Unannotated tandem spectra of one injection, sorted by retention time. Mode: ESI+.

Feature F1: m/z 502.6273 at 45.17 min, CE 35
500.694 : 10%; 492.927 : 18%; 490.536 : 16%; 485.207 : 56%; 484.305 : 100%; 476.025 : 32%; 475.019 : 21%; 473.246 : 21%; 467.089 : 31%; 465.651 : 19%; 461.008 : 8%; 459.829 : 6%; 457.067 : 30%; 456.002 : 13%; 455.181 : 14%; 443.112 : 28%; 430.323 : 16%; 412.240 : 28%; 405.883 : 10%; 399.738 : 6%; 371.920 : 9%; 370.823 : 8%; 358.008 : 8%; 338.135 : 10%; 328.289 : 11%; 247.215 : 11%; 233.202 : 13%; 198.947 : 12%

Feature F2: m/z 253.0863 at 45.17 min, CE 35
238.071 : 24%; 235.045 : 100%; 232.159 : 26%; 229.844 : 8%; 226.176 : 15%; 225.149 : 70%; 224.076 : 23%; 212.186 : 14%; 207.812 : 9%; 206.805 : 18%; 203.082 : 7%; 197.097 : 23%; 195.067 : 40%; 189.216 : 13%; 180.889 : 7%; 177.084 : 28%; 174.968 : 28%; 159.152 : 9%; 155.102 : 5%; 151.117 : 53%; 139.920 : 5%; 132.857 : 5%; 129.082 : 8%; 120.062 : 5%; 109.017 : 5%; 97.059 : 8%; 95.086 : 7%; 76.964 : 9%

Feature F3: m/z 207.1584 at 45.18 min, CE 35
189.137 : 10%; 178.942 : 4%; 165.967 : 8%; 161.077 : 2%; 151.072 : 100%; 149.091 : 2%; 145.013 : 27%; 133.035 : 40%; 123.070 : 3%; 106.916 : 2%; 100.899 : 2%; 88.989 : 13%

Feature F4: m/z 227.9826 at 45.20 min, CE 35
209.968 : 2%; 186.951 : 100%

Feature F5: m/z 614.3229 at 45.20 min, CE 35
599.913 : 15%; 596.970 : 23%; 596.339 : 15%; 595.434 : 16%; 591.497 : 36%; 590.729 : 26%; 585.824 : 51%; 584.083 : 27%; 578.118 : 39%; 572.868 : 63%; 571.482 : 12%; 570.079 : 28%; 568.327 : 76%; 567.583 : 25%; 566.715 : 18%; 561.330 : 100%; 547.860 : 50%; 541.568 : 75%; 538.563 : 63%; 526.185 : 84%; 514.354 : 16%; 508.240 : 17%; 484.007 : 30%; 463.566 : 24%; 462.122 : 34%; 437.669 : 20%; 389.873 : 22%; 265.329 : 63%

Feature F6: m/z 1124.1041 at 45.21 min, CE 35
1080.621 : 47%; 1079.784 : 10%; 1010.305 : 30%; 992.349 : 100%; 892.532 : 23%; 668.093 : 41%; 666.195 : 50%

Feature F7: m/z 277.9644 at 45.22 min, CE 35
261.040 : 5%; 260.191 : 34%; 259.139 : 23%; 254.262 : 4%; 249.897 : 5%; 242.813 : 2%; 237.062 : 100%; 235.137 : 87%; 232.196 : 2%; 231.107 : 6%; 229.052 : 3%; 222.215 : 3%; 218.866 : 4%; 215.108 : 7%; 185.121 : 3%; 183.208 : 4%; 170.088 : 2%; 164.027 : 2%

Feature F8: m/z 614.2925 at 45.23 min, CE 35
597.540 : 13%; 596.901 : 58%; 595.980 : 100%; 591.667 : 30%; 586.886 : 11%; 579.277 : 10%; 573.052 : 16%; 571.312 : 9%; 568.971 : 8%; 568.129 : 23%; 550.199 : 15%; 536.313 : 5%; 532.304 : 21%; 531.338 : 7%; 489.051 : 7%; 445.962 : 11%; 429.407 : 8%; 419.455 : 3%; 415.466 : 19%; 315.376 : 3%; 286.892 : 7%; 225.251 : 3%

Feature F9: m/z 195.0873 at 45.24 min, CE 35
177.020 : 17%; 167.007 : 2%; 159.166 : 3%; 153.905 : 6%; 153.052 : 4%; 151.086 : 7%; 148.911 : 2%; 138.027 : 100%; 135.115 : 3%; 133.044 : 15%; 110.053 : 7%; 107.012 : 3%; 89.043 : 17%

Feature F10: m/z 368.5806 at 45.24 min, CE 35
366.804 : 8%; 366.006 : 4%; 353.221 : 6%; 352.077 : 3%; 351.149 : 72%; 350.125 : 75%; 345.301 : 25%; 341.287 : 3%; 339.247 : 6%; 336.044 : 3%; 333.309 : 9%; 332.341 : 3%; 328.299 : 10%; 327.183 : 100%; 325.265 : 12%; 322.667 : 18%; 307.334 : 5%; 281.261 : 10%; 279.901 : 7%; 274.246 : 6%; 273.327 : 3%; 243.100 : 3%; 232.898 : 5%; 205.990 : 7%; 194.165 : 4%; 188.941 : 7%; 148.151 : 5%; 131.163 : 3%

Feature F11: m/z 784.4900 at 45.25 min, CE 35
768.402 : 5%; 767.263 : 100%; 766.238 : 4%; 755.778 : 5%; 747.929 : 3%; 692.470 : 2%; 691.382 : 2%; 661.424 : 9%; 574.512 : 2%; 546.953 : 4%; 485.018 : 5%; 459.334 : 6%; 397.194 : 6%

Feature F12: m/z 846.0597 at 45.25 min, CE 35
811.079 : 39%; 805.355 : 43%; 803.931 : 30%; 792.608 : 24%; 791.687 : 87%; 786.824 : 32%; 786.200 : 67%; 784.452 : 17%; 736.806 : 14%; 712.330 : 20%; 658.625 : 100%; 603.639 : 26%

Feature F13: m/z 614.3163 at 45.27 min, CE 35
604.331 : 41%; 603.727 : 44%; 597.283 : 35%; 596.340 : 100%; 595.522 : 16%; 593.935 : 5%; 590.725 : 10%; 586.639 : 6%; 585.189 : 32%; 583.118 : 72%; 579.115 : 7%; 577.935 : 8%; 573.652 : 8%; 573.014 : 59%; 567.943 : 83%; 562.742 : 17%; 554.995 : 40%; 553.571 : 40%; 534.853 : 4%; 529.883 : 31%; 528.606 : 6%; 516.076 : 35%; 510.891 : 6%; 505.388 : 8%; 463.381 : 18%; 371.397 : 9%; 368.987 : 14%; 290.984 : 5%

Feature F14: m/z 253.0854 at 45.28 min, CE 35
241.089 : 16%; 237.176 : 7%; 235.987 : 5%; 235.138 : 100%; 234.122 : 6%; 232.930 : 5%; 229.842 : 7%; 224.890 : 28%; 217.276 : 16%; 212.115 : 22%; 208.118 : 11%; 207.138 : 17%; 197.208 : 23%; 195.181 : 12%; 179.182 : 7%; 176.940 : 6%; 175.066 : 12%; 169.010 : 4%; 151.038 : 54%; 146.943 : 7%; 142.906 : 5%; 128.837 : 7%; 117.148 : 3%; 107.032 : 6%; 105.035 : 4%; 102.962 : 4%; 99.106 : 6%; 95.045 : 4%

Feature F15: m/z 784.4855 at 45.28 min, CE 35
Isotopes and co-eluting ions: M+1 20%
776.181 : 8%; 771.488 : 17%; 767.621 : 100%; 766.985 : 43%; 765.900 : 27%; 761.426 : 9%; 753.027 : 12%; 748.999 : 8%; 748.154 : 5%; 740.460 : 15%; 722.952 : 14%; 688.318 : 5%; 684.492 : 11%; 679.659 : 9%; 663.962 : 10%; 660.316 : 15%; 650.812 : 7%; 604.059 : 13%; 573.279 : 9%; 487.309 : 9%; 482.280 : 3%; 414.803 : 5%; 353.247 : 8%; 309.132 : 12%

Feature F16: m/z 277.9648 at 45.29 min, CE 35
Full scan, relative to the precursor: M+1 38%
263.189 : 6%; 260.181 : 20%; 258.188 : 8%; 257.241 : 2%; 255.159 : 6%; 249.166 : 3%; 241.137 : 3%; 237.053 : 100%; 235.269 : 86%; 231.031 : 8%; 222.266 : 7%; 221.140 : 6%; 218.241 : 2%; 207.026 : 6%; 206.260 : 3%; 204.180 : 6%; 203.198 : 6%; 201.169 : 7%; 193.227 : 2%; 186.237 : 6%; 174.987 : 3%; 165.176 : 6%; 161.028 : 5%; 160.036 : 6%; 150.024 : 3%; 138.968 : 5%; 125.132 : 5%

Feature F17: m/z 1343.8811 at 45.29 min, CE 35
1238.094 : 100%

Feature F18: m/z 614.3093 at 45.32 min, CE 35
596.737 : 14%; 596.057 : 100%; 585.642 : 6%; 578.909 : 6%; 578.170 : 13%; 572.828 : 11%; 568.151 : 35%; 556.314 : 6%; 542.129 : 3%; 526.373 : 7%; 517.818 : 16%

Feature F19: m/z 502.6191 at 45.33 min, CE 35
500.767 : 6%; 493.566 : 48%; 490.129 : 23%; 487.104 : 34%; 485.937 : 14%; 485.167 : 100%; 483.685 : 22%; 467.200 : 44%; 465.995 : 16%; 460.945 : 23%; 457.100 : 11%; 456.074 : 10%; 455.378 : 14%; 428.891 : 8%; 414.873 : 26%; 395.429 : 12%; 376.881 : 13%; 354.846 : 14%; 318.146 : 15%; 284.918 : 4%; 266.054 : 10%

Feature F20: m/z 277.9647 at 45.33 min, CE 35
267.874 : 3%; 266.297 : 6%; 261.164 : 5%; 260.129 : 20%; 259.038 : 11%; 254.838 : 15%; 254.094 : 3%; 250.043 : 13%; 247.103 : 4%; 245.151 : 3%; 236.842 : 100%; 235.288 : 92%; 232.094 : 2%; 231.199 : 14%; 218.142 : 3%; 206.945 : 7%; 203.978 : 2%; 179.960 : 2%; 137.033 : 3%; 108.922 : 4%; 104.995 : 5%

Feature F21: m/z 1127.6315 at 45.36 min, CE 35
1118.034 : 67%; 1099.417 : 33%; 1091.869 : 100%; 883.268 : 47%; 618.092 : 10%

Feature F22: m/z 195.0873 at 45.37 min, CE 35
177.077 : 12%; 153.969 : 5%; 151.137 : 4%; 138.039 : 100%; 133.021 : 16%; 107.037 : 2%; 89.002 : 13%

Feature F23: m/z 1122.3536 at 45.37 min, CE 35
1008.164 : 6%; 991.206 : 41%; 990.140 : 100%; 971.122 : 6%; 969.903 : 3%; 908.416 : 3%; 891.162 : 3%; 890.150 : 36%; 878.730 : 3%; 878.029 : 12%; 866.070 : 2%; 779.101 : 4%; 778.186 : 22%; 745.973 : 4%; 727.250 : 3%; 678.094 : 6%; 668.304 : 4%; 667.254 : 4%; 666.016 : 8%; 646.354 : 8%; 566.182 : 6%; 534.102 : 4%; 463.209 : 4%; 429.062 : 5%

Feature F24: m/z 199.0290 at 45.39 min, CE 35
181.042 : 5%; 180.213 : 4%; 163.205 : 5%; 157.923 : 100%; 156.133 : 3%; 142.181 : 2%; 135.116 : 4%; 128.077 : 6%; 125.059 : 5%; 122.980 : 2%; 121.086 : 12%; 114.014 : 9%; 111.042 : 14%; 106.979 : 15%; 100.018 : 8%; 98.047 : 2%; 96.995 : 24%; 96.077 : 3%; 95.008 : 11%; 92.979 : 12%; 86.093 : 5%; 83.099 : 22%; 80.935 : 14%; 78.935 : 5%; 72.090 : 4%; 69.059 : 14%; 67.022 : 4%

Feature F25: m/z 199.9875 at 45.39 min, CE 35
158.932 : 100%; 157.848 : 2%

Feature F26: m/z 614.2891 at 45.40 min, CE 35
597.091 : 90%; 596.144 : 39%; 590.644 : 37%; 586.233 : 43%; 578.751 : 11%; 578.136 : 16%; 573.964 : 31%; 572.919 : 17%; 568.894 : 44%; 555.599 : 29%; 552.886 : 51%; 534.521 : 97%; 517.982 : 100%; 484.142 : 30%; 428.288 : 27%; 357.242 : 40%; 215.096 : 21%; 199.068 : 83%

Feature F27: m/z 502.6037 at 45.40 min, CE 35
494.513 : 44%; 488.141 : 47%; 486.906 : 39%; 485.196 : 37%; 484.152 : 41%; 481.999 : 31%; 466.842 : 11%; 461.893 : 10%; 461.224 : 57%; 459.157 : 31%; 457.036 : 24%; 456.310 : 100%; 444.864 : 13%; 443.080 : 25%; 421.034 : 12%; 414.162 : 9%; 394.120 : 15%; 383.364 : 20%; 376.042 : 11%; 374.397 : 35%; 359.077 : 16%; 353.004 : 5%; 281.191 : 16%; 273.332 : 11%; 221.200 : 19%

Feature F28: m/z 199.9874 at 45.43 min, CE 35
158.871 : 100%

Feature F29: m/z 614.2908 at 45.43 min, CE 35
605.710 : 24%; 601.867 : 100%; 596.909 : 17%; 595.755 : 65%; 593.159 : 52%; 588.865 : 34%; 586.314 : 11%; 579.123 : 54%; 578.011 : 20%; 572.972 : 52%; 570.398 : 23%; 569.658 : 20%; 567.760 : 55%; 551.238 : 28%; 528.453 : 14%; 494.020 : 52%; 477.398 : 19%; 347.261 : 14%; 315.260 : 33%; 265.266 : 17%

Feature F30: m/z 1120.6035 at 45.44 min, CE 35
1102.864 : 96%; 1098.009 : 28%; 1074.291 : 100%; 1026.540 : 42%; 990.321 : 100%; 970.344 : 19%; 962.047 : 38%; 778.239 : 95%

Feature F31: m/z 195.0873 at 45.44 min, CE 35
177.047 : 18%; 167.107 : 2%; 163.089 : 3%; 153.854 : 4%; 151.108 : 6%; 138.007 : 100%; 135.101 : 2%; 132.967 : 14%; 110.138 : 2%; 107.015 : 2%; 88.914 : 10%

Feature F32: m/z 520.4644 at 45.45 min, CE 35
512.587 : 26%; 505.483 : 8%; 503.231 : 31%; 502.252 : 100%; 496.782 : 36%; 495.929 : 53%; 481.404 : 9%; 478.775 : 52%; 477.847 : 23%; 476.935 : 34%; 475.000 : 13%; 473.781 : 26%; 459.355 : 6%; 401.981 : 17%; 396.008 : 5%; 381.961 : 6%; 376.966 : 16%; 366.023 : 8%; 341.310 : 15%; 313.336 : 10%; 311.065 : 12%; 307.888 : 12%; 302.005 : 48%; 298.961 : 11%; 281.203 : 14%; 235.893 : 20%; 234.295 : 11%; 212.818 : 15%

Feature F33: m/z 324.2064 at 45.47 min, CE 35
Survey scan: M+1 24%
268.129 : 100%; 212.157 : 3%

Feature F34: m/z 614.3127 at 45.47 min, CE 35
605.522 : 11%; 603.493 : 27%; 600.930 : 3%; 597.589 : 15%; 596.315 : 100%; 595.046 : 13%; 593.633 : 8%; 579.128 : 7%; 572.790 : 10%; 572.119 : 6%; 569.292 : 10%; 568.262 : 68%; 561.125 : 7%; 549.614 : 6%; 547.058 : 4%; 528.900 : 5%; 526.294 : 7%; 522.065 : 8%; 518.174 : 33%; 499.923 : 6%; 494.855 : 4%; 481.565 : 21%; 475.949 : 20%; 448.484 : 18%; 441.337 : 10%; 411.696 : 13%; 371.344 : 4%; 223.101 : 9%

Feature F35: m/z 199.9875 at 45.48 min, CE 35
158.855 : 100%; 158.144 : 4%

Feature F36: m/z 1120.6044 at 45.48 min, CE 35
1102.788 : 100%; 566.225 : 22%

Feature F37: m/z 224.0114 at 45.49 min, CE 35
208.016 : 8%; 207.194 : 26%; 206.134 : 6%; 205.045 : 6%; 201.030 : 9%; 195.162 : 4%; 182.970 : 100%; 177.998 : 2%; 176.879 : 3%; 153.073 : 11%; 152.062 : 4%

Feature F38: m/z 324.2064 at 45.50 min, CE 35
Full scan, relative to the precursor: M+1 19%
268.172 : 100%; 212.177 : 3%

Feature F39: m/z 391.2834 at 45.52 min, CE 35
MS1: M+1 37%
383.828 : 8%; 377.189 : 3%; 374.363 : 32%; 369.064 : 2%; 368.053 : 5%; 355.106 : 7%; 354.379 : 9%; 350.761 : 12%; 349.812 : 16%; 348.707 : 12%; 346.835 : 11%; 346.155 : 20%; 334.834 : 5%; 333.227 : 4%; 329.010 : 7%; 314.036 : 5%; 304.313 : 6%; 291.227 : 4%; 288.249 : 3%; 279.957 : 22%; 279.047 : 6%; 195.180 : 2%; 168.015 : 7%; 167.112 : 28%; 152.954 : 2%; 149.996 : 53%; 148.968 : 100%

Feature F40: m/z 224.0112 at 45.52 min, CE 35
208.076 : 10%; 207.195 : 20%; 206.255 : 3%; 205.039 : 4%; 200.883 : 8%; 182.910 : 100%; 180.131 : 2%; 179.226 : 2%; 153.059 : 12%; 137.153 : 2%; 120.933 : 2%

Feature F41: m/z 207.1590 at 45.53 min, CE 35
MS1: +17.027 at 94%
189.155 : 8%; 165.933 : 4%; 163.084 : 2%; 160.920 : 3%; 151.094 : 100%; 149.140 : 2%; 145.069 : 34%; 133.047 : 62%; 122.966 : 3%; 100.925 : 2%; 88.965 : 25%

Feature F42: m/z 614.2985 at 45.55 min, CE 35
607.365 : 24%; 596.864 : 39%; 596.070 : 100%; 594.978 : 30%; 593.490 : 35%; 583.477 : 15%; 576.854 : 5%; 572.868 : 12%; 568.195 : 71%; 529.799 : 16%; 528.041 : 21%; 522.141 : 21%; 516.098 : 20%; 498.208 : 5%; 478.544 : 8%; 459.039 : 6%; 416.277 : 13%; 217.145 : 9%

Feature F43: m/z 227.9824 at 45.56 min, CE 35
209.996 : 3%; 186.878 : 100%

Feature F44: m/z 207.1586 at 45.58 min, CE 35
189.084 : 9%; 178.995 : 3%; 166.053 : 3%; 151.012 : 100%; 149.111 : 2%; 145.090 : 26%; 133.087 : 36%; 123.014 : 2%; 89.055 : 20%

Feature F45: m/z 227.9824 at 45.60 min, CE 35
210.183 : 2%; 186.885 : 100%

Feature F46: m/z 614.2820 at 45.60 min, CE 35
612.101 : 7%; 596.182 : 100%; 588.746 : 7%; 579.050 : 16%; 577.981 : 16%; 575.902 : 14%; 573.529 : 13%; 568.137 : 16%; 567.434 : 24%; 557.138 : 4%; 550.911 : 5%; 518.149 : 12%; 463.421 : 15%; 444.099 : 4%; 342.402 : 14%; 312.805 : 21%; 297.303 : 5%; 204.031 : 4%

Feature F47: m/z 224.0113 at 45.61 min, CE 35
208.116 : 7%; 207.029 : 25%; 206.026 : 13%; 205.047 : 4%; 200.876 : 7%; 196.078 : 3%; 182.954 : 100%; 164.966 : 3%; 152.984 : 14%; 151.982 : 4%

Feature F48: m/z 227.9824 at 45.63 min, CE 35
210.121 : 3%; 186.871 : 100%

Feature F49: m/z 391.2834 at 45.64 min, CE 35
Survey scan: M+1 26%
375.074 : 25%; 373.955 : 18%; 364.021 : 19%; 360.310 : 6%; 356.779 : 5%; 350.936 : 22%; 350.208 : 6%; 346.888 : 6%; 346.280 : 9%; 339.050 : 16%; 330.879 : 10%; 329.187 : 9%; 311.318 : 9%; 304.996 : 8%; 293.979 : 4%; 289.015 : 4%; 285.269 : 6%; 280.316 : 8%; 278.772 : 10%; 260.742 : 15%; 259.220 : 4%; 240.181 : 3%; 224.242 : 8%; 218.243 : 4%; 167.962 : 33%; 166.870 : 36%; 149.979 : 71%; 148.908 : 100%

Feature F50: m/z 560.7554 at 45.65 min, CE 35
543.380 : 13%; 542.461 : 100%; 541.745 : 66%; 540.029 : 9%; 532.952 : 6%; 525.854 : 12%; 525.245 : 12%; 519.164 : 32%; 514.092 : 33%; 508.873 : 30%; 504.514 : 26%; 478.957 : 31%; 473.475 : 9%; 455.956 : 18%; 436.669 : 29%; 415.369 : 15%; 323.069 : 16%; 296.196 : 14%; 286.304 : 7%

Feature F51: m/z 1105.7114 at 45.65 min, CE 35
1059.500 : 46%; 1050.819 : 68%; 980.439 : 100%; 794.156 : 31%

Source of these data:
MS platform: LTQ-FT (Thermo Fisher Scientific)
Run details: a blank or control run
Project: LC-MS analysis of parsley
